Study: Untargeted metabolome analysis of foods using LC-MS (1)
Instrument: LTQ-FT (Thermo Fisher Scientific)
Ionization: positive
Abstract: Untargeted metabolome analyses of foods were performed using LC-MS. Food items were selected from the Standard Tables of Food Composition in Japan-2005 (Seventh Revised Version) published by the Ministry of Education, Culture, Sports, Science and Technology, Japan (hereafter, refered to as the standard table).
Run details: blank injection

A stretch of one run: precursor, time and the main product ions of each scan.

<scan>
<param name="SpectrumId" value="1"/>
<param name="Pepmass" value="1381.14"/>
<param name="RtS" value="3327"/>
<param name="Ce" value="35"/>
<mz_values>1046.76 860.62 619.82</mz_values>
<intensity_values>100 74 59</intensity_values>
</scan>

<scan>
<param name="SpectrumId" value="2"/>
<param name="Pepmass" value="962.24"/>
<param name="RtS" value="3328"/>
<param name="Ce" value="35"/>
<mz_values>706.46 314.77</mz_values>
<intensity_values>49 100</intensity_values>
</scan>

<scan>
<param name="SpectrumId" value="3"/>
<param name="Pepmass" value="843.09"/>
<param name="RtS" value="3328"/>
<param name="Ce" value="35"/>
<mz_values>838.66 824.42 797.30 772.78 621.38 333.22 291.45</mz_values>
<intensity_values>59 45 96 100 24 34 34</intensity_values>
</scan>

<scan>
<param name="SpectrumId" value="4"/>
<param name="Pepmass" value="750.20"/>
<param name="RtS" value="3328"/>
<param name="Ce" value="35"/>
<mz_values>717.54 696.20 629.61 427.66</mz_values>
<intensity_values>100 37 51 40</intensity_values>
</scan>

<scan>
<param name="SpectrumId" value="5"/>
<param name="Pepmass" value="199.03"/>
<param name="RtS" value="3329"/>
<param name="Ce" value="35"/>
<mz_values>181.21 157.86 134.93 126.08 109.26 98.04 97.07 92.78 85.94 81.70 73.95 68.86</mz_values>
<intensity_values>100 87 46 44 28 16 12 15 15 16 14 22</intensity_values>
</scan>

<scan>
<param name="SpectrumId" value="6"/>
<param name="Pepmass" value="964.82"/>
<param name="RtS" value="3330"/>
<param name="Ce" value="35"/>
<mz_values>733.38 296.72 271.72</mz_values>
<intensity_values>56 18 100</intensity_values>
</scan>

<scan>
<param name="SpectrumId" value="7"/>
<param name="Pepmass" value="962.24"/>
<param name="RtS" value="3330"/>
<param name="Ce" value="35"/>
<mz_values>944.23 926.18 542.04 504.34 295.35</mz_values>
<intensity_values>77 100 48 25 39</intensity_values>
</scan>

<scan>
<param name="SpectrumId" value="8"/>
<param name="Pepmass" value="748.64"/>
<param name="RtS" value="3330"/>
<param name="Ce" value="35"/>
<mz_values>723.43 717.85 671.09 601.00 255.46</mz_values>
<intensity_values>100 30 62 59 53</intensity_values>
</scan>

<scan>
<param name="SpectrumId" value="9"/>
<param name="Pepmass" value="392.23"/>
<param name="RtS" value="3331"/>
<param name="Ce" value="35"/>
<mz_values>382.92 374.01 361.06 356.84 348.15 280.07 261.12 204.93 178.92 150.10 148.89 141.47 126.30 119.04</mz_values>
<intensity_values>25 18 12 31 10 100 18 21 60 12 51 17 21 10</intensity_values>
</scan>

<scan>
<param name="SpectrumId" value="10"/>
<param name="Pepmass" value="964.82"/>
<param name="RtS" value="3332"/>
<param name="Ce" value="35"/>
<mz_values>809.63 570.83</mz_values>
<intensity_values>14 100</intensity_values>
</scan>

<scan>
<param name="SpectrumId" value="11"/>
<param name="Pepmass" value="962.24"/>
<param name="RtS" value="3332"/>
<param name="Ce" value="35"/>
<mz_values>955.56 847.74</mz_values>
<intensity_values>100 98</intensity_values>
</scan>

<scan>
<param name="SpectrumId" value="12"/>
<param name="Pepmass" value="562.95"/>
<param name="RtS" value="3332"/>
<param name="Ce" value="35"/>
<mz_values>554.55 545.90 544.22 536.72 519.58 490.86 489.09 437.37 432.43 423.18 372.36 316.05</mz_values>
<intensity_values>33 31 7 100 6 18 19 5 7 11 7 4</intensity_values>
</scan>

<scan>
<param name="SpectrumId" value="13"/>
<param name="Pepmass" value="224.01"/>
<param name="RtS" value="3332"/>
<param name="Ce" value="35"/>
<mz_values>213.26 206.95 200.79 182.94 180.69 178.05</mz_values>
<intensity_values>8 42 23 100 20 6</intensity_values>
</scan>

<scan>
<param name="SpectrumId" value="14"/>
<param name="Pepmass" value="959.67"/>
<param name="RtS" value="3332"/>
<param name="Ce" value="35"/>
<mz_values>912.87</mz_values>
<intensity_values>100</intensity_values>
</scan>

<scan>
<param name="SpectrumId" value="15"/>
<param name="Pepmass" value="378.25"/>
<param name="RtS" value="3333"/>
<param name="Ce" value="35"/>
<mz_values>361.19 360.29 343.09 337.13 333.62 328.91 311.18 289.28 288.65 255.22 196.92 157.08 144.92 134.95</mz_values>
<intensity_values>100 46 29 18 26 11 15 17 17 19 22 10 25 25</intensity_values>
</scan>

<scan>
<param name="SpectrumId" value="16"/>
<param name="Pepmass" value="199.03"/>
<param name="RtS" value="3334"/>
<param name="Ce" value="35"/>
<mz_values>181.04 169.28 158.01 124.97 123.93 108.07 107.04 100.73 100.12 94.77 94.11 67.06</mz_values>
<intensity_values>100 11 66 25 28 11 17 8 33 11 21 16</intensity_values>
</scan>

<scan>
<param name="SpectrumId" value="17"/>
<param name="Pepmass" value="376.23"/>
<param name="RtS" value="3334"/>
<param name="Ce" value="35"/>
<mz_values>359.14 358.39 357.57 353.64 341.20 334.18 330.13 327.10 317.69 313.00 212.86 207.19 175.07 156.73</mz_values>
<intensity_values>56 45 28 27 100 28 21 35 27 22 31 30 28 31</intensity_values>
</scan>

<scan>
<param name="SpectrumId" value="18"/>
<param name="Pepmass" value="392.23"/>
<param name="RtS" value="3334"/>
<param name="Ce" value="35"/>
<mz_values>357.05 343.19 324.99 280.03 279.08 261.86 260.34 239.24 234.81 234.01 227.08 167.02 150.08 148.84</mz_values>
<intensity_values>61 32 40 21 13 16 23 18 17 25 24 48 100 26</intensity_values>
</scan>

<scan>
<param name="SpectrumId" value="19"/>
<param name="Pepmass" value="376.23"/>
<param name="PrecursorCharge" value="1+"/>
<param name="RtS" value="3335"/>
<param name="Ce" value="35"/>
<mz_values>361.28 360.30 359.12 349.87 334.09 332.19 325.21 286.21 258.53 179.25 161.24 145.01 143.18 125.23</mz_values>
<intensity_values>100 20 30 25 33 24 22 59 59 28 51 48 60 17</intensity_values>
</scan>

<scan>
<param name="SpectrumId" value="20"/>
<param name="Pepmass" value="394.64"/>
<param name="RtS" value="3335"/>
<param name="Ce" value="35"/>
<mz_values>379.43 371.01 363.06 359.14 338.35 271.21 261.08 206.90</mz_values>
<intensity_values>43 100 15 58 68 26 25 30</intensity_values>
</scan>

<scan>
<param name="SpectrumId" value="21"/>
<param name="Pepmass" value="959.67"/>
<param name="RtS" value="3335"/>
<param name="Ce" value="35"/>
<mz_values>549.21 489.28</mz_values>
<intensity_values>100 49</intensity_values>
</scan>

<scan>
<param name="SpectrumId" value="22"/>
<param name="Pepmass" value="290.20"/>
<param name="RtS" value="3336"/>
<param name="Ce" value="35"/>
<mz_values>273.18 272.47 258.35 255.14 245.03 226.86</mz_values>
<intensity_values>10 100 22 78 45 38</intensity_values>
</scan>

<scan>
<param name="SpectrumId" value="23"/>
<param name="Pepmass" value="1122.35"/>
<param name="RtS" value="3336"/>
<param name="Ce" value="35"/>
<mz_values>1122.06 1103.73 1043.12 1031.71 991.12 990.04 890.27 879.34 877.95 839.31 778.38 766.23 555.12 454.86</mz_values>
<intensity_values>79 18 45 28 84 100 72 42 23 7 44 13 14 27</intensity_values>
</scan>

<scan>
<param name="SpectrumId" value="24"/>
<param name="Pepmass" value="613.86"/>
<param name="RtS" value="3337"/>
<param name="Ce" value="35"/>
<mz_values>458.38 440.24 399.23 370.87 196.65</mz_values>
<intensity_values>27 95 48 68 100</intensity_values>
</scan>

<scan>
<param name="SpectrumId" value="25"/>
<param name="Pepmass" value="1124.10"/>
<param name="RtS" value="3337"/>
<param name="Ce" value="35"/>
<mz_values>1111.91 997.07 623.90 485.54</mz_values>
<intensity_values>95 36 17 100</intensity_values>
</scan>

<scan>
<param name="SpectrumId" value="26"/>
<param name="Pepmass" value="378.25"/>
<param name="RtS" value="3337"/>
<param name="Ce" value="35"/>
<mz_values>360.84 360.10 342.59 337.00 311.14 288.58 217.05 216.32 144.98 125.00</mz_values>
<intensity_values>100 8 17 20 18 36 36 25 47 9</intensity_values>
</scan>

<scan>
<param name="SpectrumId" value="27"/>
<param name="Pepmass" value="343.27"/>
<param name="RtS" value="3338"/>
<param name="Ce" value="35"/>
<mz_values>333.74 325.24 315.20 307.29 297.06 294.39 281.32 274.99 272.88</mz_values>
<intensity_values>7 100 10 7 7 11 4 10 5</intensity_values>
</scan>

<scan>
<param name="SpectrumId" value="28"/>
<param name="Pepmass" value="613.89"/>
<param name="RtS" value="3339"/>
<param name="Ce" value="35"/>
<mz_values>354.57</mz_values>
<intensity_values>100</intensity_values>
</scan>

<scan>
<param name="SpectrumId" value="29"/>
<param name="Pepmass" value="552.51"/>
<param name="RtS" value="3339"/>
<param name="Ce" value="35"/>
<mz_values>534.80 506.15 466.58 456.89 452.61 371.25 235.18 216.46</mz_values>
<intensity_values>40 63 50 76 100 43 38 28</intensity_values>
</scan>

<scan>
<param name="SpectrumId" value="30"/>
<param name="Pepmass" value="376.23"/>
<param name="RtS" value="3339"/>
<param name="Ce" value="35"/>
<mz_values>359.13 358.48 353.00 345.12 341.07 327.08 300.84 294.87 277.18 253.17 248.89 212.99 198.87 137.00</mz_values>
<intensity_values>95 34 44 21 100 63 23 11 12 43 12 26 63 24</intensity_values>
</scan>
